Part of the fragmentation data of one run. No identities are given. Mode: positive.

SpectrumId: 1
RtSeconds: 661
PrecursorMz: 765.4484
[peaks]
535.3240|1.0, 581.3295|3.6, 648.4094|2.0, 651.3878|0.9, 694.4105|9.3, 695.4172|3.7, 696.4204|1.3, 721.4246|2.4
722.4299|0.9, 765.4503|100.0

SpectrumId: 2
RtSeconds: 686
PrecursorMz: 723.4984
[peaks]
199.1808|36.2, 203.1380|49.4, 227.1755|93.0, 295.2020|100.0, 316.2228|45.8, 340.2597|70.5, 408.2844|60.5, 453.3441|32.9
542.3916|44.2, 723.5010|36.8

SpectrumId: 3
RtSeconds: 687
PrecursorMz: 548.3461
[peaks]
101.1034|19.9, 107.9645|24.8, 133.0860|43.2, 157.1003|21.4, 207.1272|22.3, 246.1099|21.9, 267.1208|22.3, 280.9510|20.4
519.7377|19.9, 548.3405|100.0

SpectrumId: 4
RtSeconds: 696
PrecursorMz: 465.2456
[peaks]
185.0791|3.1, 223.0929|8.7, 237.1111|4.5, 251.1267|3.6, 265.1399|6.3, 337.1616|7.5, 351.1773|15.7, 352.1812|2.5
379.2093|4.4, 465.2451|100.0

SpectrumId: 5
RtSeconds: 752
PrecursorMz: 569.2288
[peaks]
133.0815|45.0, 135.1137|24.7, 194.1258|100.0, 226.9505|21.7, 286.1053|24.1, 313.2735|41.9, 371.2341|41.9, 447.1521|22.0
477.1792|35.1, 569.2341|39.2

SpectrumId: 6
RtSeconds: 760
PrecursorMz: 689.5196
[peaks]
295.1166|21.2, 313.2737|18.8, 353.2663|70.3, 354.2701|100.0, 355.2709|67.8, 359.2438|58.8, 359.7466|30.2, 360.2419|31.5
360.7462|19.1, 524.3854|25.1

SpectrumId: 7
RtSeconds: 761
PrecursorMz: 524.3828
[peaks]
133.0855|14.6, 239.2358|30.0, 313.2751|33.7, 327.2014|28.7, 359.2436|100.0, 359.7467|19.3, 360.2421|28.4, 360.7453|18.4
387.2052|20.9, 481.2452|14.0

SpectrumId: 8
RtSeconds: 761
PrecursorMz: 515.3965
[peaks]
133.0836|9.6, 185.0782|100.0, 307.2671|15.1, 312.9886|8.3, 350.2549|27.8, 351.2548|8.2, 353.2672|9.1, 387.2059|10.9
441.3499|8.6, 472.2105|9.9

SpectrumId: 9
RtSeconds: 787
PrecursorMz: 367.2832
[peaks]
109.0996|24.3, 132.1006|34.3, 164.8729|24.8, 184.8896|44.8, 195.0616|44.3, 202.9003|31.0, 255.0827|29.1, 266.9977|32.4
285.0045|25.2, 367.2842|100.0

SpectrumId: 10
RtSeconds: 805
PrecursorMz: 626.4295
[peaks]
102.0654|22.1, 117.0894|37.5, 124.0801|46.3, 133.0847|100.0, 144.0761|35.6, 175.0963|22.6, 177.1120|84.2, 188.1017|21.9
210.1184|29.5, 221.1360|29.3

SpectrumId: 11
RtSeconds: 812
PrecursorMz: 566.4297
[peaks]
99.0787|17.5, 133.0817|26.5, 226.9506|100.0, 294.9433|13.1, 362.9269|34.7, 371.2323|14.9, 387.2751|50.0, 387.7778|14.2
388.2733|22.4, 430.9144|13.4

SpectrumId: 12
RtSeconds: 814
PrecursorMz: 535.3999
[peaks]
129.9856|53.0, 144.0765|45.1, 177.1114|81.7, 199.1324|45.1, 226.9525|69.5, 265.9620|100.0, 496.3243|52.6, 531.3898|41.3
532.2950|85.5, 532.3852|52.1

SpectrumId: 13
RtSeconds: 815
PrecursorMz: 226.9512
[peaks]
95.0597|40.7, 96.9359|100.0, 114.9450|57.9, 116.9707|44.8, 118.9667|55.9, 121.0649|49.7, 126.9649|62.7, 127.9732|42.7
128.9619|72.4, 137.9627|66.2

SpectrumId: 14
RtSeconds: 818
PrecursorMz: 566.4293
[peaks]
254.1450|16.2, 267.2683|32.9, 341.3061|44.1, 387.2763|100.0, 387.7773|48.3, 388.2750|55.1, 388.7735|32.0, 389.2743|14.5
433.2465|14.3, 507.2823|19.0

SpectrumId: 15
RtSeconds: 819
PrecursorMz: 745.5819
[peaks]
267.2675|6.3, 341.3038|7.6, 381.2970|77.1, 382.3002|100.0, 383.3032|45.1, 384.3065|6.3, 387.2757|26.4, 387.7762|10.9
388.2744|11.2, 566.4302|6.5

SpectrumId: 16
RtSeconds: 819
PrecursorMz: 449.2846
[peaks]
97.0625|26.4, 103.0747|31.1, 123.0437|25.9, 129.0508|27.0, 239.1477|48.7, 371.2185|38.9, 381.2984|100.0, 382.2908|41.5
445.3145|48.2, 446.3512|27.5

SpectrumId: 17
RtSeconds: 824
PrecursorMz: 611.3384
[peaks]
119.0830|23.3, 133.0851|12.7, 177.1129|4.5, 183.1739|11.0, 249.1564|7.6, 250.1627|4.3, 329.2324|7.8, 463.3004|5.1
609.3395|100.0, 611.3460|11.1

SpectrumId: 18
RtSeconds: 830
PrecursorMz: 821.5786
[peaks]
98.0694|6.2, 112.0852|29.9, 119.0840|66.9, 120.0869|4.8, 141.1122|100.0, 142.1152|7.0, 681.4724|16.6, 682.4772|6.7
722.4984|14.5, 723.5037|7.1

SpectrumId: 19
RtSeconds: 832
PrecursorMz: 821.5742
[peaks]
112.0852|28.3, 119.0841|54.1, 120.0881|5.2, 133.0633|4.6, 141.1124|100.0, 142.1148|6.8, 681.4729|15.7, 682.4759|6.4
722.4984|13.6, 723.5032|7.1

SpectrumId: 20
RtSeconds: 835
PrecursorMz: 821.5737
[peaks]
98.0691|6.0, 112.0853|37.8, 119.0840|57.6, 120.0876|6.0, 141.1124|100.0, 142.1144|5.8, 681.4716|17.8, 682.4745|6.4
722.4988|16.6, 723.5008|7.0

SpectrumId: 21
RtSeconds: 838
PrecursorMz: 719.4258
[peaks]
119.0838|1.0, 129.9867|1.0, 133.0825|0.8, 158.9655|1.9, 226.9498|2.1, 363.2428|0.6, 497.2746|1.1, 498.2775|0.6
717.4261|0.6, 719.4276|100.0

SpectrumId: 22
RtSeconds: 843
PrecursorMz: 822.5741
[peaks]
112.0852|29.5, 119.0840|48.5, 120.0876|5.7, 141.1124|100.0, 142.1152|6.8, 679.4570|4.8, 681.4719|15.5, 682.4745|6.9
722.4974|13.1, 723.5008|7.3

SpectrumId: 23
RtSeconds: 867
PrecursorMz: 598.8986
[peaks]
133.0838|56.7, 144.0761|28.0, 177.1117|29.2, 188.1019|32.5, 226.9521|100.0, 232.1307|32.7, 587.9136|18.8, 595.9202|74.3
596.4227|46.6, 598.8987|72.0

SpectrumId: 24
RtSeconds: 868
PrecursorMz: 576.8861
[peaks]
133.0844|64.9, 144.0761|44.3, 166.0898|59.9, 177.1122|50.5, 188.1013|32.7, 226.9508|34.7, 565.3933|44.7, 573.9053|77.8
574.4099|46.2, 576.8875|100.0

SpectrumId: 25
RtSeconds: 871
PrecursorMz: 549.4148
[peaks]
101.0698|16.1, 133.0841|8.9, 158.9637|15.7, 162.9069|16.2, 166.0901|7.1, 409.3273|100.0, 410.3311|31.2, 411.3350|6.4
511.2581|10.1, 540.9007|6.3

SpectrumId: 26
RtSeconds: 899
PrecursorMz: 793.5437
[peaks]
112.0853|30.6, 119.0838|30.8, 133.0635|9.7, 141.1122|100.0, 142.1146|6.2, 239.2362|6.2, 517.3522|6.7, 651.4249|8.4
694.4673|22.9, 695.4699|9.4

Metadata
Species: Xenorhabdus
MS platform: impact
Preparation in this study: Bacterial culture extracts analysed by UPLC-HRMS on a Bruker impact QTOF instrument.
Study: Xenorhabdus Photorhabdus GoetheUni
